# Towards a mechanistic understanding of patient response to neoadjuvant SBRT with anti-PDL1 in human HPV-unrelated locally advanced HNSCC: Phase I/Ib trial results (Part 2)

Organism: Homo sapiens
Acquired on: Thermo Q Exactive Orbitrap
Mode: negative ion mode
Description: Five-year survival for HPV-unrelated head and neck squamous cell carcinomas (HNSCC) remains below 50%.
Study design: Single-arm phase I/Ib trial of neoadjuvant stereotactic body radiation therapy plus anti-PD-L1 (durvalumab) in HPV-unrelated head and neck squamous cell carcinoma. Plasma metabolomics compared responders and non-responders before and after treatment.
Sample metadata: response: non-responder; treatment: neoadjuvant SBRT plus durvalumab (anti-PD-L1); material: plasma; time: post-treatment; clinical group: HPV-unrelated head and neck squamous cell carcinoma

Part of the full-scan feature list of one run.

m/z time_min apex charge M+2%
108.019 0.64 1.1e5 - -
107.024 0.65 1.9e5 - -
111.019 0.65 1.8e5 - -
176.927 0.65 1.8e5 - -
244.897 0.65 1.6e5 - -
234.983 0.65 1.6e5 - -
103.951 0.65 1.4e5 - -
96.008 0.65 1.3e5 - -
152.045 0.65 8.3e4 - -
140.045 0.65 6.7e4 - -
350.946 0.65 2.1e5 - -
240.928 0.65 2.0e5 - -
176.009 0.65 2.0e5 - -
131.045 0.65 1.9e5 - -
134.035 0.65 1.2e5 - -
322.932 0.66 1.8e5 - -
174.087 0.66 1.7e5 - -
183.015 0.66 1.6e5 - -
246.960 0.66 1.4e5 - -
125.034 0.66 1.3e5 - -
99.005 0.66 1.1e5 - -
316.986 0.66 9.8e4 - -
126.002 0.66 8.1e4 - -
181.070 0.66 2.1e5 - -
91.029 0.66 2.0e5 - -
362.992 0.66 1.8e5 - -
377.007 0.66 1.7e5 - -
113.980 0.66 1.7e5 - -
65.013 0.66 1.6e5 - -
384.974 0.66 1.6e5 - -
648.947 0.66 1.6e5 - -
298.807 0.66 1.5e5 - -
271.007 0.66 1.4e5 - -
263.104 0.68 2.1e5 - -
648.738 0.68 1.7e5 - -
710.739 0.68 1.4e5 - -
99.007 0.68 1.3e5 - -
81.033 0.68 1.2e5 - -
215.092 0.68 9.9e4 - -
848.754 0.68 8.9e4 - -
